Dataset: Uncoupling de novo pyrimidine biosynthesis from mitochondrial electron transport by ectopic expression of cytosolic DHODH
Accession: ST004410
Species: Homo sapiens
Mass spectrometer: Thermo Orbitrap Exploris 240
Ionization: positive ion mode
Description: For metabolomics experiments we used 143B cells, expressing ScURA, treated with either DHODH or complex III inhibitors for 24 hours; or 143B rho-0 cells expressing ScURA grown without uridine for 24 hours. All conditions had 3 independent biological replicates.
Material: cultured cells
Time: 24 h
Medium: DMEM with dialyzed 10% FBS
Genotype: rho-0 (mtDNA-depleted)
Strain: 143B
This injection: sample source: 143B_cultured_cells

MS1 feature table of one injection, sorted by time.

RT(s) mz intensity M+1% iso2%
392 79.230 4.3e5 - -
392 551.062 4.2e5 - -
392 391.053 3.8e5 - -
392 499.057 3.5e5 - -
392 79.452 3.4e5 - -
392 660.064 2.7e5 - -
392 607.060 2.7e5 50 -
392 550.063 2.3e5 - -
392 389.056 1.8e5 - -
392 662.061 1.8e5 - -
392 337.051 1.7e5 - -
392 232.044 1.6e5 - -
392 366.549 1.5e5 - -
392 365.550 1.4e5 - -
392 656.070 1.1e5 - -
392 421.549 1.0e5 - -
392 313.546 1.0e5 - -
392 234.041 9.0e4 - -
392 397.045 8.9e4 - -
392 291.038 8.6e4 - -
392 363.553 6.8e4 - -
392 178.040 6.1e4 - -
392 452.045 6.0e4 - -
392 88.064 5.4e4 - -
392 715.023 5.2e4 - -
393 552.060 5.6e5 - -
393 501.054 2.6e5 - -
393 447.052 2.5e5 - -
393 395.048 2.1e5 - -
393 606.062 2.0e5 - -
393 420.551 2.0e5 - -
393 556.054 1.9e5 40 -
393 311.549 1.4e5 - -
393 603.066 1.1e5 - -
393 549.064 6.7e4 - -
393 422.548 6.6e4 - -
393 552.559 6.5e4 - -
393 473.554 6.2e4 - -
393 196.067 5.7e4 - -
393 394.049 5.3e4 - -
393 171.102 4.9e4 - -
394 183.035 1.0e5 - -
394 611.054 5.5e4 - -
395 212.099 4.7e5 - -
395 387.180 1.4e5 - -
395 220.118 1.1e5 - -
395 98.984 5.7e4 - -
396 173.021 2.0e5 - -
396 336.275 1.0e5 - -
397 269.040 7.3e5 - -
397 102.128 5.5e5 - -
397 380.112 2.4e5 - -
397 308.091 2.3e5 - -
397 183.086 1.7e5 - -
397 254.069 1.2e5 - -
397 220.935 1.1e5 - -
397 289.049 1.0e5 - -
397 164.930 7.9e4 - -
397 193.082 7.3e4 - -
397 76.039 5.9e4 - -
397 246.181 5.1e4 - -
398 344.091 2.7e5 13 -
398 291.022 2.4e5 - -
398 275.135 1.5e5 - -
398 271.227 1.4e5 - -
398 255.107 1.3e5 - -
398 272.134 1.3e5 - -
398 718.023 1.2e5 - -
398 720.020 1.1e5 - -
398 716.026 1.0e5 - -
398 282.118 9.6e4 28 -
398 181.999 8.4e4 - -
398 343.006 8.3e4 - -
398 480.128 8.1e4 - -
398 183.996 7.4e4 - -
398 502.110 6.3e4 - -
398 410.041 6.3e4 - -
398 714.029 6.3e4 - -
398 193.095 5.2e4 - -
399 279.119 2.2e5 - -
399 349.994 7.7e4 - -
399 402.094 7.4e4 - -
399 290.002 7.1e4 - -
400 292.036 1.9e5 - -
401 80.948 1.5e5 - -
401 247.079 9.5e4 - -
401 358.171 8.7e4 - -
401 294.033 7.5e4 - -
401 177.025 6.8e4 - -
401 416.156 5.2e4 - -
402 133.061 2.1e5 - -
402 298.097 1.2e5 - -
402 596.217 6.3e4 - -
402 351.991 5.5e4 - -
403 277.089 1.1e6 9 -
403 385.129 3.2e5 16 -
403 293.063 1.2e5 - -
403 300.165 6.0e4 - -
403 132.102 4.5e5 - -
403 126.136 4.1e5 - -
403 70.065 3.0e5 - -
403 117.074 3.0e5 - -
403 166.086 2.3e5 - -
403 240.143 1.6e5 - -
403 80.131 1.0e5 - -
403 130.050 7.4e4 - -
403 82.945 5.6e4 - -
405 488.178 1.1e5 - -
405 147.022 2.0e5 - -
406 261.121 1.6e5 - -
406 156.981 1.0e5 - -
407 284.134 7.7e4 - -
408 236.150 1.4e5 - -
408 350.102 1.2e5 - -
408 342.202 8.7e4 - -
408 149.128 6.4e4 - -
409 412.036 1.2e5 - -
410 565.165 1.7e5 30 -
410 322.107 1.2e5 - -
410 204.098 8.4e4 - -
410 361.208 7.2e4 - -
410 372.084 6.7e4 - -
411 171.149 5.4e5 - -
411 86.060 3.7e5 - -
411 105.074 2.6e5 - -
411 403.133 2.3e5 17 -
411 685.165 1.2e5 31 -
411 204.087 7.6e4 - -
411 123.040 5.3e4 - -
412 354.077 7.6e5 14 -
412 413.177 5.4e5 15 -
412 521.201 7.2e4 - -
412 389.087 6.5e4 - -
412 373.109 5.0e4 - -
413 641.202 1.1e6 24 6
413 543.183 8.2e5 19 6
413 384.150 2.8e5 - -
413 315.159 1.7e5 - -
413 619.219 1.3e5 - -
413 487.214 1.2e5 - -
413 355.171 1.1e5 - -
414 663.184 3.3e5 27 -
414 254.160 1.1e5 - -
414 314.085 1.1e5 - -
414 370.051 8.6e4 - -
414 256.081 7.4e4 - -
414 429.160 5.8e4 - -
414 525.173 5.2e4 - -
415 348.069 4.2e5 14 -
415 194.118 3.4e5 - -
415 168.077 1.1e5 - -
415 245.150 5.5e4 - -
415 188.103 5.3e4 - -
416 284.197 8.9e4 - -
416 332.076 8.8e4 - -
416 243.109 5.4e4 - -
417 429.172 6.6e5 16 -
417 246.181 9.6e4 - -
417 226.080 8.0e4 - -
418 589.198 4.2e5 27 -
418 194.102 3.3e5 13 -
418 260.172 1.6e5 - -
418 222.097 1.0e5 - -
418 401.195 7.0e4 - -
418 467.119 6.2e4 - -
418 618.224 5.3e4 - -
418 120.062 2.3e5 - -
418 212.088 1.6e5 - -
418 423.183 1.4e5 - -
418 274.187 1.3e5 - -
418 225.196 1.2e5 - -
418 227.103 8.1e4 - -
418 262.144 6.3e4 - -
418 103.087 5.4e4 - -
418 451.141 5.3e4 - -
419 120.062 3.3e5 - -
419 365.105 1.9e5 - -
419 611.180 1.4e5 - -
419 120.060 1.0e5 - -
419 224.113 1.0e5 - -
419 495.117 9.5e4 - -
419 98.060 7.9e4 - -
419 373.208 7.2e4 - -
419 121.072 6.8e4 - -
419 485.092 6.4e4 - -
419 315.301 5.8e4 - -
419 626.132 5.3e4 - -
420 406.132 8.9e5 17 -
420 195.123 5.8e5 12 -
420 104.107 5.3e5 - -
420 164.029 5.2e5 - -
420 212.098 5.0e5 - -
420 810.133 3.4e5 31 -
420 233.113 1.7e5 - -
420 617.220 1.6e5 - -
420 761.589 1.5e5 - -
420 375.117 1.1e5 - -
420 251.055 9.8e4 - -
420 331.002 7.6e4 - -
420 250.086 7.1e4 - -
420 240.171 6.4e4 - -
420 372.223 5.3e4 - -
421 401.214 2.0e5 - -
421 305.070 1.4e5 - -
421 405.190 1.4e5 - -
421 268.139 1.3e5 - -
421 251.017 1.1e5 - -
421 198.043 8.8e4 - -
421 462.182 8.8e4 - -
421 787.604 8.6e4 - -
421 128.071 8.0e4 - -
421 255.232 6.7e4 - -
421 366.140 5.6e4 - -
421 115.087 5.3e4 - -
421 125.071 5.0e4 - -
422 121.063 2.4e5 - -
422 436.084 2.0e5 - -
422 84.044 1.8e5 - -
422 422.106 1.5e5 - -
422 208.061 1.4e5 - -
422 196.080 1.3e5 - -
422 215.094 1.2e5 - -
422 416.097 1.2e5 - -
422 402.133 8.6e4 - -
422 175.133 7.8e4 - -
422 430.230 7.0e4 - -
422 120.084 6.6e4 - -
422 295.043 6.4e4 - -
422 120.074 5.8e4 - -
422 120.055 5.4e4 - -
422 165.112 4.9e4 - -
423 414.102 3.5e5 - -
423 263.074 2.3e5 - -
423 380.151 1.5e5 - -
423 396.129 1.5e5 - -
423 438.079 1.5e5 - -
423 399.187 9.2e4 - -
423 203.053 9.2e4 - -
423 258.137 8.9e4 - -
423 147.076 7.8e4 - -
423 264.253 7.8e4 - -
423 331.153 7.5e4 - -
423 167.107 7.0e4 - -
423 503.209 6.9e4 - -
423 317.025 6.5e4 - -
423 506.132 6.0e4 - -
423 172.985 5.9e4 - -
423 206.991 5.8e4 - -
423 180.003 5.5e4 - -
423 808.585 5.3e4 - -
424 250.051 6.6e5 - -
424 786.601 1.5e5 - -
424 535.108 1.5e5 - -
424 366.133 1.4e5 - -
424 214.012 1.2e5 - -
424 297.242 1.0e5 - -
424 180.087 8.8e4 - -
424 400.051 8.2e4 - -
424 267.196 7.4e4 - -
424 279.093 6.7e4 - -
424 458.066 6.6e4 - -
424 172.133 5.4e4 - -
424 246.133 5.2e4 - -
425 118.086 6.1e5 - -
425 513.126 5.2e5 18 -
425 182.081 3.9e5 - -
425 126.136 3.7e5 - -
425 277.199 2.8e5 - -
425 358.197 2.7e5 - -
425 332.147 2.7e5 - -
425 226.180 2.5e5 - -
425 213.095 2.2e5 - -
425 445.165 2.1e5 - -
425 70.065 2.0e5 - -
425 306.181 2.0e5 - -
425 100.039 2.0e5 - -
425 732.554 1.8e5 - -
425 100.112 1.7e5 - -
425 400.244 1.6e5 - -
425 391.284 1.5e5 - -
425 758.570 1.5e5 - -
425 216.066 1.4e5 - -
425 549.139 1.4e5 - -
425 166.086 1.3e5 - -
425 99.055 1.2e5 - -
425 385.154 1.1e5 - -
425 299.258 1.1e5 - -
425 228.196 1.1e5 - -
425 112.087 9.1e4 - -
425 170.058 8.6e4 - -
425 576.124 8.5e4 - -
425 158.165 8.0e4 - -
425 317.182 7.5e4 - -
425 338.051 7.1e4 - -
425 479.091 7.0e4 - -
425 159.113 6.1e4 - -
425 746.606 5.8e4 - -
426 257.067 3.0e5 - -
426 120.069 2.7e5 - -
426 320.109 1.3e5 - -
426 338.182 1.2e5 - -
426 174.087 1.1e5 - -
426 380.301 1.1e5 - -
426 405.144 8.3e4 - -
426 168.069 7.0e4 - -
426 299.053 6.8e4 - -
427 120.068 5.7e5 - -
427 421.132 3.6e5 - -
427 280.102 1.6e5 - -
427 298.064 1.6e5 - -
427 552.146 1.3e5 - -
427 210.134 9.5e4 - -
427 178.123 9.4e4 - -
427 231.098 8.0e4 - -
427 166.063 6.8e4 - -
427 239.200 5.6e4 - -
428 221.019 3.6e5 - -
428 507.154 2.0e5 - -
428 574.129 1.6e5 - -
428 258.058 1.1e5 - -
428 427.089 9.3e4 - -
428 193.134 9.2e4 - -
428 702.267 8.5e4 - -
428 240.153 5.3e4 - -
429 247.140 9.7e5 14 -
429 258.093 4.1e5 - -
429 258.049 1.7e5 - -
430 258.129 3.7e5 - -
430 566.174 2.5e5 - -
430 408.644 2.3e5 - -
430 473.169 9.8e4 - -
431 397.646 3.0e5 - -
431 297.070 2.2e5 - -
431 595.154 1.5e5 - -
431 126.022 1.4e5 - -
431 227.201 1.1e5 - -
431 555.662 1.1e5 - -
431 157.988 9.2e4 - -
431 748.283 6.1e5 - -
431 64.527 5.7e5 - -
431 258.137 4.4e5 - -
431 258.081 3.5e5 - -
431 219.134 2.6e5 - -
431 433.088 1.6e5 - -
431 175.096 1.5e5 - -
431 166.107 1.5e5 - -
431 694.726 1.4e5 - -
431 128.803 1.0e5 - -
432 405.635 4.2e5 - -
432 261.605 3.1e5 - -
432 60.081 2.5e5 - -
432 259.103 2.5e5 - -
432 332.186 1.3e5 - -
432 258.328 1.2e5 - -
432 156.991 1.0e5 - -
433 258.090 7.9e5 - -
433 794.799 4.8e5 - -
433 515.188 3.3e5 - -
433 283.110 2.8e5 - -
433 643.241 2.5e5 - -
433 262.605 2.5e5 - -
433 95.060 8.9e4 - -
433 209.138 8.2e4 - -
434 309.129 3.0e5 - -
434 71.073 2.9e5 - -
434 655.750 2.6e5 - -
434 543.673 1.7e5 - -
434 631.742 1.5e5 - -
434 146.081 8.2e4 - -
435 537.697 1.1e6 - -
435 125.000 1.0e6 - -
435 362.084 8.2e5 - -
435 772.316 7.5e5 32 -
435 662.738 5.1e5 53 -
435 666.749 4.1e5 - -
435 124.999 3.1e5 - -
435 451.188 3.1e5 - -
435 269.094 2.8e5 - -
435 771.290 2.5e5 - -
435 593.190 2.4e5 - -
435 64.778 2.1e5 - -
435 361.088 2.1e5 - -
435 523.199 1.8e5 - -
435 71.073 1.5e5 - -
435 446.159 1.4e5 - -
435 240.144 1.3e5 - -
435 88.255 1.0e5 - -
436 262.103 1.0e6 - -
436 553.169 8.7e5 18 -
436 284.107 7.2e5 - -
436 654.749 7.1e5 74 -
436 514.188 5.4e5 43 -
436 226.925 3.4e5 - -
436 187.126 3.2e5 - -
436 98.985 2.8e5 - -
436 86.096 2.6e5 - -
436 98.984 2.3e5 - -
436 240.100 1.9e5 - -
436 86.097 1.9e5 - -
436 284.079 1.6e5 - -
